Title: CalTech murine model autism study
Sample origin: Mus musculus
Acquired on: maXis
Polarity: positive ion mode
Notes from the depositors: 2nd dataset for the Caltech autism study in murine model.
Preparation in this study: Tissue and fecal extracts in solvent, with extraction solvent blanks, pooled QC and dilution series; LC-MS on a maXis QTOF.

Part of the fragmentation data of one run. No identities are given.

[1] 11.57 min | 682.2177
212.1332 | 4
240.1189 | 5
299.1366 | 11
325.0558 | 4
347.0523 | 4
355.0556 | 5
417.0911 | 6
483.3523 | 4
492.3353 | 8
536.1342 | 7
537.1513 | 4
538.1579 | 4
541.1649 | 4
556.5434 | 4
568.1647 | 8
571.1677 | 4
623.1830 | 8
639.1718 | 5
641.1871 | 100
642.1918 | 34
643.1857 | 44
644.1926 | 18
645.1780 | 7
659.1986 | 5
679.4377 | 35
680.3458 | 5
680.3810 | 5
680.4456 | 13

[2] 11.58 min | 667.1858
331.1028 | 8
355.0899 | 14
423.2022 | 5
485.1460 | 6
498.1363 | 5
513.1391 | 7
543.1509 | 11
544.1684 | 7
572.1485 | 25
573.1472 | 8
589.1505 | 7
590.1548 | 24
591.1501 | 10
602.1691 | 6
603.1776 | 7
624.1501 | 7
629.1750 | 13
630.1661 | 6
631.1663 | 100
632.1677 | 69
633.1645 | 16
639.1827 | 8
640.1916 | 14
641.2370 | 9
642.2398 | 8
649.1713 | 13
663.1388 | 6
667.1879 | 45

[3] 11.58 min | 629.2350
166.8313 | 5
218.9169 | 4
223.0059 | 6
225.0499 | 5
312.2974 | 6
331.0514 | 6
331.1006 | 82
332.1051 | 4
343.1028 | 41
344.1021 | 11
355.0726 | 14
356.0785 | 4
363.0535 | 5
364.7916 | 6
371.0975 | 8
406.0515 | 7
439.1478 | 4
448.1200 | 5
481.1494 | 6
492.3927 | 5
496.1595 | 6
567.3348 | 4
569.0519 | 4
595.0799 | 5
624.3148 | 4
625.8998 | 9
626.3887 | 7
629.2301 | 100

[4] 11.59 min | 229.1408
119.9738 | 27
124.0881 | 10
128.9600 | 6
129.9700 | 31
145.9571 | 8
149.1399 | 13
154.0904 | 14
187.0155 | 8
188.9753 | 9
189.1103 | 14
229.1400 | 100

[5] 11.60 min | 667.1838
137.0054 | 13
149.0327 | 19
157.0884 | 14
188.0252 | 12
194.0596 | 12
225.0973 | 12
254.9345 | 12
262.0704 | 17
264.1767 | 15
291.1950 | 12
310.0625 | 16
316.9002 | 12
333.2824 | 13
381.0991 | 12
439.2123 | 13
486.2159 | 13
560.1593 | 14
603.1504 | 12
631.1062 | 15
631.1568 | 100
632.1612 | 64
633.1528 | 20
633.7737 | 14
663.4691 | 23
664.4511 | 45
664.9393 | 75
665.4530 | 22
667.1804 | 37

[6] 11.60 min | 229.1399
114.0635 | 8
118.9651 | 8
119.9737 | 10
128.9619 | 9
129.9716 | 7
149.0694 | 9
163.9680 | 11
164.1167 | 12
175.9917 | 4
186.9762 | 10
188.1278 | 8
204.9658 | 13
210.1036 | 7
229.1392 | 100

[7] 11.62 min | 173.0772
116.0616 | 7
126.0972 | 10
129.9665 | 9
144.9648 | 7
148.9386 | 9
155.9709 | 6
171.0498 | 12
173.0794 | 100

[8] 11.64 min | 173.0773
88.0745 | 8
130.9315 | 6
131.0417 | 9
151.9394 | 8
153.9592 | 8
173.0771 | 100

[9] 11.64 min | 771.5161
95.0879 | 9
123.0894 | 9
124.9957 | 14
134.0679 | 9
184.0737 | 100
195.0014 | 98
196.0093 | 8
197.0088 | 9
257.1182 | 9
284.9554 | 8
302.2142 | 9
410.2190 | 7
446.3137 | 12
452.7468 | 11
578.5161 | 13
589.4866 | 10
599.4962 | 8
603.1865 | 8
603.5307 | 10
686.4678 | 8
686.9482 | 8
709.4354 | 11
712.4473 | 9
756.5513 | 22
768.4188 | 14
768.8851 | 9
769.4919 | 24
771.5138 | 97

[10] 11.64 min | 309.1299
110.0323 | 8
145.0120 | 7
187.1200 | 11
210.1149 | 7
225.1496 | 9
237.1086 | 10
250.1923 | 7
254.8674 | 8
260.8453 | 7
271.2701 | 7
274.0965 | 5
298.7016 | 11
309.1307 | 100

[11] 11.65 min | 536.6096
125.0586 | 4
136.1158 | 4
170.0311 | 4
177.0938 | 4
184.8858 | 4
187.9292 | 3
188.1949 | 3
195.0646 | 4
231.0717 | 5
251.8996 | 3
270.3040 | 5
299.0611 | 6
308.1100 | 4
313.2644 | 3
331.1936 | 4
362.2604 | 3
423.3414 | 5
429.8424 | 3
453.6980 | 4
474.7621 | 5
475.2910 | 3
495.2421 | 3
503.1765 | 4
518.4938 | 3
519.5063 | 4
520.3038 | 4
521.3697 | 3
536.6106 | 100

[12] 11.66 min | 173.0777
130.0582 | 11
130.9344 | 8
132.1017 | 13
133.9285 | 19
140.9466 | 5
154.9718 | 15
155.9747 | 7
173.0781 | 100

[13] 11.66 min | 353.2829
94.0287 | 3
99.0626 | 8
179.1053 | 5
199.0197 | 5
212.2026 | 6
230.1347 | 5
271.1268 | 5
285.2708 | 4
293.1722 | 4
295.1337 | 4
307.2538 | 3
313.2839 | 4
331.2896 | 4
331.8219 | 4
338.1428 | 6
348.9288 | 3
351.1751 | 8
353.2841 | 100

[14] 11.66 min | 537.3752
90.9756 | 6
95.0847 | 8
117.0755 | 7
135.0027 | 7
141.1610 | 7
181.0864 | 6
199.1322 | 6
215.1669 | 8
270.3082 | 7
282.0496 | 7
284.3258 | 9
299.0594 | 7
299.1469 | 7
301.7917 | 5
311.3179 | 6
355.0728 | 10
371.1019 | 14
373.0958 | 8
395.2467 | 7
407.2878 | 5
412.0331 | 7
488.6843 | 8
505.3412 | 5
521.3826 | 8
535.3091 | 7
535.3601 | 9
535.6696 | 6
537.3797 | 100

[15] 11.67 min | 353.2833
101.0590 | 7
137.0574 | 3
155.0327 | 6
221.1101 | 5
247.1648 | 5
254.1265 | 5
281.1696 | 4
291.1540 | 4
295.1617 | 4
299.2536 | 4
302.8169 | 5
310.3122 | 3
314.3000 | 4
335.2211 | 5
351.1724 | 12
351.2137 | 14
351.2685 | 5
351.3298 | 6
353.2830 | 100

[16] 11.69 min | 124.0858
83.0615 | 3
108.9481 | 1
115.9642 | 4
124.0862 | 100

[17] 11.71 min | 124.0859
80.0472 | 2
83.0587 | 1
84.9438 | 1
115.9607 | 1
116.9733 | 3
124.0856 | 100

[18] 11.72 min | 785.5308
176.9914 | 8
184.0725 | 74
189.0361 | 4
194.9660 | 5
195.0013 | 100
230.0135 | 4
303.2326 | 5
415.2144 | 5
443.2548 | 6
577.4815 | 4
591.5433 | 10
592.5624 | 9
603.5302 | 6
613.5248 | 12
614.5167 | 5
617.5413 | 23
617.5859 | 4
618.5519 | 4
629.2373 | 8
643.5281 | 6
715.1196 | 5
728.0883 | 5
774.9629 | 4
782.2073 | 6
782.5284 | 8
782.5676 | 9
783.5229 | 12
785.5303 | 79

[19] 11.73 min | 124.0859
84.0505 | 1
97.0772 | 1
101.9437 | 1
115.9626 | 3
116.9708 | 1
124.0863 | 100

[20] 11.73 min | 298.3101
117.9695 | 4
196.1215 | 5
197.1002 | 2
199.0398 | 2
233.9141 | 4
236.9402 | 2
243.8923 | 2
253.9128 | 4
259.1229 | 3
277.9065 | 2
296.1569 | 4
298.3110 | 100

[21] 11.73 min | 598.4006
124.0476 | 5
133.0818 | 4
143.1004 | 4
147.1181 | 5
149.1321 | 4
155.1008 | 4
179.1396 | 5
216.9910 | 4
283.2729 | 5
310.2833 | 4
350.4268 | 4
359.0481 | 4
375.0828 | 4
385.3731 | 5
400.8877 | 4
430.1688 | 5
441.1484 | 4
493.6633 | 4
537.4217 | 4
556.9753 | 4
557.7648 | 4
567.1295 | 4
587.3987 | 5
587.9009 | 4
595.9219 | 7
596.3544 | 6
596.4205 | 14
598.3986 | 100

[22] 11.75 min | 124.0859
116.9697 | 1
124.0859 | 100

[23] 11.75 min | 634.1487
223.0596 | 7
224.0648 | 11
225.0433 | 11
227.0346 | 5
266.0225 | 3
284.0516 | 5
285.0129 | 6
286.0055 | 8
287.0032 | 4
299.0633 | 5
300.0597 | 5
301.0585 | 9
355.0719 | 5
356.0660 | 9
357.0662 | 17
358.0676 | 11
359.0670 | 4
362.0202 | 5
371.1066 | 4
372.1018 | 19
373.0565 | 5
373.0972 | 14
374.0988 | 24
375.0985 | 8
432.0905 | 4
447.1243 | 4
448.1089 | 9
634.1519 | 100

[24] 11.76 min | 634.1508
217.0482 | 4
223.0614 | 12
224.0585 | 10
225.0419 | 12
226.0420 | 14
226.1788 | 5
227.0369 | 6
228.0385 | 6
268.0005 | 5
269.0006 | 5
271.9835 | 5
282.0509 | 5
285.0060 | 9
298.0858 | 8
299.0580 | 6
301.0589 | 7
338.8695 | 4
356.0742 | 6
358.0691 | 7
359.0685 | 7
371.0938 | 6
372.0944 | 6
373.0937 | 21
374.0984 | 23
375.0306 | 5
404.0072 | 5
448.1311 | 6
634.1510 | 100

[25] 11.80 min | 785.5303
87.0920 | 3
146.9780 | 4
176.9921 | 6
184.0743 | 61
185.0763 | 10
195.0029 | 80
196.0095 | 9
275.2310 | 3
341.2936 | 4
353.3015 | 4
457.8850 | 4
529.3121 | 3
551.4987 | 3
589.5239 | 5
591.5292 | 14
592.5391 | 11
613.5441 | 4
614.5223 | 8
617.5512 | 14
623.5109 | 4
646.4982 | 4
743.9614 | 5
767.5341 | 3
782.5723 | 14
783.1647 | 5
783.4272 | 4
783.5099 | 13
785.5327 | 100

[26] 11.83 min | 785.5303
183.0290 | 4
184.0731 | 97
185.0728 | 13
192.9791 | 5
195.0012 | 94
197.0106 | 5
207.9989 | 6
239.2339 | 4
507.3584 | 3
528.8173 | 4
553.2939 | 4
591.5339 | 19
592.5386 | 9
593.5259 | 8
603.5295 | 4
613.5193 | 5
617.5377 | 11
643.5103 | 10
655.1802 | 3
747.9597 | 4
755.4213 | 4
782.1960 | 4
782.5422 | 9
782.6303 | 5
783.2000 | 6
783.5179 | 14
783.6011 | 6
785.5275 | 100

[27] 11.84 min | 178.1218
118.9687 | 6
119.0496 | 9
132.0488 | 7
135.9244 | 28
137.9023 | 8
138.9109 | 4
153.9339 | 7
178.1231 | 100

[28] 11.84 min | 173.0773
130.0573 | 21
132.0585 | 7
132.1018 | 11
133.9286 | 8
173.0777 | 100

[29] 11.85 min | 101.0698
79.9960 | 1
83.0137 | 2
84.9930 | 2
88.9985 | 2
98.0102 | 3
99.0019 | 2
101.0703 | 100

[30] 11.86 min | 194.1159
80.9440 | 11
101.0706 | 15
135.0452 | 44
139.0731 | 14
173.9799 | 19
175.0654 | 10
177.1464 | 14
178.1117 | 11
189.9610 | 8
194.1152 | 100

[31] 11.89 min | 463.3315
184.8873 | 3
204.0221 | 2
204.8654 | 3
219.9025 | 2
223.0605 | 5
223.0857 | 8
226.0889 | 2
235.7857 | 2
238.0680 | 4
239.0793 | 12
240.1050 | 2
250.0607 | 2
251.0813 | 83
252.0820 | 15
253.0858 | 3
262.1136 | 3
265.0976 | 2
293.1266 | 2
322.1728 | 5
336.8735 | 2
350.1993 | 31
351.2043 | 25
352.2143 | 5
363.2056 | 6
446.3258 | 3
452.8242 | 2
455.8175 | 2
463.3322 | 100

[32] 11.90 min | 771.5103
122.1026 | 5
124.9999 | 8
149.1319 | 4
167.9809 | 5
173.1076 | 5
175.1360 | 4
184.0724 | 54
194.9760 | 7
195.0035 | 100
195.0990 | 5
234.9547 | 6
312.2213 | 5
335.1942 | 5
341.2928 | 5
469.8268 | 4
492.4838 | 5
541.0174 | 5
577.5220 | 25
578.5215 | 7
599.3629 | 5
599.5035 | 13
603.5435 | 20
618.5459 | 7
752.4464 | 6
769.4341 | 5
769.5081 | 10
769.6005 | 6
771.5127 | 75

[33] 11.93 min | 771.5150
119.0852 | 4
164.9259 | 3
184.0718 | 39
195.0021 | 100
196.0005 | 5
240.8806 | 3
251.1058 | 3
266.9973 | 3
299.2557 | 3
307.2981 | 3
325.2699 | 2
446.7116 | 3
578.5297 | 4
589.4869 | 4
599.5009 | 4
603.5350 | 14
604.5459 | 5
617.5131 | 3
630.4421 | 4
687.0891 | 3
727.4725 | 3
767.4656 | 3
767.5425 | 3
768.4560 | 3
768.5016 | 3
769.4908 | 10
769.5338 | 8
771.5153 | 54

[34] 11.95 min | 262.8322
77.0368 | 28
80.9492 | 41
126.9675 | 27
127.0505 | 44
146.0940 | 39
161.0972 | 23
179.1307 | 46
205.0801 | 27
207.1212 | 27
209.9461 | 25
212.8759 | 18
220.8683 | 38
243.8871 | 20
261.0847 | 18
261.1297 | 100

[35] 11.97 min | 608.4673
104.1063 | 22
105.1097 | 4
124.9986 | 5
184.0740 | 47
184.8741 | 4
197.1187 | 4
223.0801 | 7
239.9738 | 6
284.8130 | 5
307.1416 | 4
331.3323 | 4
351.1690 | 5
356.3507 | 6
377.2496 | 5
413.3848 | 4
425.3975 | 14
438.8481 | 6
456.1986 | 6
470.2878 | 4
479.3383 | 6
519.1451 | 4
532.2939 | 6
554.8787 | 5
587.7576 | 4
590.4427 | 6
605.6260 | 4
606.6890 | 8
608.4616 | 100

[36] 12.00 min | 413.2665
100.1146 | 10
118.9705 | 10
125.1335 | 12
132.9838 | 7
140.0672 | 9
141.0553 | 12
162.9046 | 8
184.9444 | 8
189.0148 | 8
202.8703 | 7
214.1860 | 9
244.0896 | 16
276.8433 | 7
301.1383 | 10
302.1468 | 8
307.3097 | 13
315.7208 | 11
357.7602 | 11
368.1205 | 10
379.7634 | 12
385.7831 | 9
388.7896 | 17
390.2543 | 11
393.2691 | 10
410.3721 | 8
411.3008 | 9
411.3443 | 10
413.2689 | 100

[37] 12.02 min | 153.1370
110.0608 | 5
110.0926 | 4
140.1627 | 4
140.8903 | 2
149.0191 | 7
153.1382 | 100

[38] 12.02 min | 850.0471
175.9792 | 5
184.0751 | 11
319.9358 | 5
348.9713 | 5
411.9384 | 10
421.2007 | 5
441.9805 | 5
491.9579 | 5
523.9324 | 5
579.3668 | 5
583.9693 | 5
591.2888 | 5
664.4727 | 6
675.9830 | 16
695.9976 | 7
731.4400 | 5
793.5049 | 6
805.4542 | 9
808.0000 | 100
808.9958 | 23
810.5949 | 5
818.9777 | 5
825.5579 | 7
828.4214 | 5
846.7081 | 5
847.4844 | 7
848.4323 | 5
850.0477 | 61

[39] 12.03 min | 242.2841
154.1212 | 15
160.9113 | 6
162.9048 | 22
174.1019 | 6
200.0820 | 7
201.9147 | 9
214.1491 | 10
221.8638 | 10
238.8755 | 8
242.2807 | 100

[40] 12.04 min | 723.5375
86.0970 | 7
111.1186 | 6
146.9808 | 16
163.9060 | 6
177.1074 | 6
184.0708 | 15
239.0638 | 7
239.2400 | 7
241.1643 | 6
311.2539 | 8
330.2925 | 8
361.2758 | 22
379.0984 | 7
379.7010 | 7
539.4020 | 8
540.4782 | 33
541.4654 | 7
541.4907 | 7
549.4905 | 29
550.4905 | 19
583.5019 | 7
611.1353 | 9
664.4677 | 36
665.4706 | 14
720.5773 | 11
721.4580 | 17
721.5859 | 15
723.5430 | 100

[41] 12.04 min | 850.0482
173.9951 | 5
184.0753 | 4
197.0700 | 4
208.9207 | 4
232.9175 | 5
266.9673 | 4
271.1558 | 4
289.1837 | 5
339.2970 | 5
355.0632 | 8
452.9492 | 4
491.1740 | 4
577.5145 | 5
591.5317 | 4
593.2036 | 4
618.5450 | 4
624.2073 | 4
655.9843 | 6
675.9798 | 10
678.9543 | 4
805.4636 | 4
806.9951 | 4
807.3917 | 6
807.9308 | 7
807.9967 | 100
808.9954 | 25
829.4247 | 4
850.0447 | 27

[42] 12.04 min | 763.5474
111.1186 | 3
124.9998 | 4
143.0033 | 3
163.1468 | 3
184.0724 | 52
196.0017 | 3
219.2122 | 4
239.2298 | 9
313.2732 | 4
341.3000 | 3
353.3087 | 6
513.8379 | 3
577.5205 | 9
578.5207 | 4
589.5233 | 11
590.5112 | 6
591.4529 | 4
591.5341 | 100
592.5393 | 39
593.5439 | 6
594.5392 | 3
619.4758 | 3
760.0263 | 3
760.5760 | 21
760.6987 | 3
761.5322 | 5
761.5898 | 12
763.5495 | 3

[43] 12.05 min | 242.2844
114.9558 | 10
116.9701 | 8
161.0929 | 7
199.1069 | 10
200.1154 | 6
220.8675 | 12
230.8587 | 9
238.8834 | 10
242.2809 | 100

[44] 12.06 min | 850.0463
153.0190 | 3
184.0732 | 19
185.0771 | 4
211.0536 | 3
251.8998 | 3
299.9298 | 3
302.9863 | 4
319.9362 | 5
337.1488 | 3
339.9348 | 5
355.0830 | 4
406.0850 | 3
523.1931 | 3
543.9502 | 5
549.1874 | 3
563.9603 | 3
577.5107 | 5
578.5261 | 4
647.8186 | 3
655.9944 | 3
671.2956 | 4
675.9828 | 10
788.4315 | 3
807.9982 | 100
809.0032 | 5
847.5676 | 4
847.7853 | 5
850.0465 | 29

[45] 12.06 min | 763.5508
95.0889 | 6
123.1169 | 5
153.1301 | 2
184.0726 | 37
185.0783 | 5
219.7920 | 3
239.2373 | 6
279.2690 | 3
313.2749 | 8
353.3142 | 4
354.3050 | 4
575.4949 | 4
577.5134 | 11
578.5213 | 5
589.5251 | 11
591.4109 | 2
591.4803 | 5
591.5335 | 100
592.5390 | 34
593.5436 | 3
601.5104 | 4
625.5159 | 5
744.5342 | 3
748.6915 | 3
760.5043 | 3
760.5859 | 17
761.5206 | 4
761.5883 | 8

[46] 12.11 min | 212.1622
130.0847 | 100
131.0901 | 36
164.9301 | 30
166.1401 | 30
212.1611 | 98

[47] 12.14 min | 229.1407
101.0729 | 6
119.9746 | 5
129.0543 | 8
147.9003 | 6
147.9497 | 7
155.0714 | 7
163.1062 | 8
163.9631 | 8
175.1429 | 5
183.9672 | 9
186.9785 | 9
187.1196 | 5
187.9857 | 5
189.1152 | 6
190.0932 | 5
211.1247 | 7
227.1479 | 5
229.1412 | 100

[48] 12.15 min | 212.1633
111.1186 | 19
130.0860 | 100
130.9277 | 53
139.9653 | 25
157.0895 | 34
179.9801 | 17
183.1555 | 37
187.0984 | 21
212.1616 | 87

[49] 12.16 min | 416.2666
86.0292 | 13
97.0283 | 16
119.0820 | 17
137.0067 | 14
141.9909 | 15
162.9714 | 15
179.0413 | 12
217.0110 | 13
236.9980 | 14
246.9446 | 15
258.0360 | 14
258.0596 | 12
261.8896 | 12
291.0225 | 15
313.1662 | 13
322.9087 | 12
358.2171 | 16
394.8577 | 13
395.7547 | 100
396.2480 | 33
396.7534 | 68
397.2516 | 25
397.7524 | 23
402.2010 | 17
404.7568 | 80
405.2578 | 27
405.7527 | 26
406.2506 | 23

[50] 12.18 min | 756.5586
125.1667 | 1
184.0715 | 6
195.0009 | 4
244.1652 | 1
502.3357 | 3
563.5027 | 1
564.5184 | 1
565.5098 | 1
571.4596 | 1
601.5163 | 1
719.5760 | 1
753.5284 | 1
754.5347 | 2
756.5598 | 100

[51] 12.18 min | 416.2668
99.0426 | 6
142.0160 | 13
209.0875 | 11
218.0331 | 6
221.0787 | 7
229.0689 | 6
241.0793 | 6
244.0891 | 8
265.2503 | 6
270.2833 | 8
290.0648 | 8
296.1067 | 6
332.7298 | 7
394.7610 | 9
395.7557 | 100
396.2568 | 19
396.7553 | 35
397.2547 | 10
397.7692 | 7
404.4173 | 7
404.7581 | 42
405.2542 | 8
405.7549 | 27
406.1945 | 7
406.2684 | 10
407.7513 | 8
408.1635 | 7
408.4976 | 6
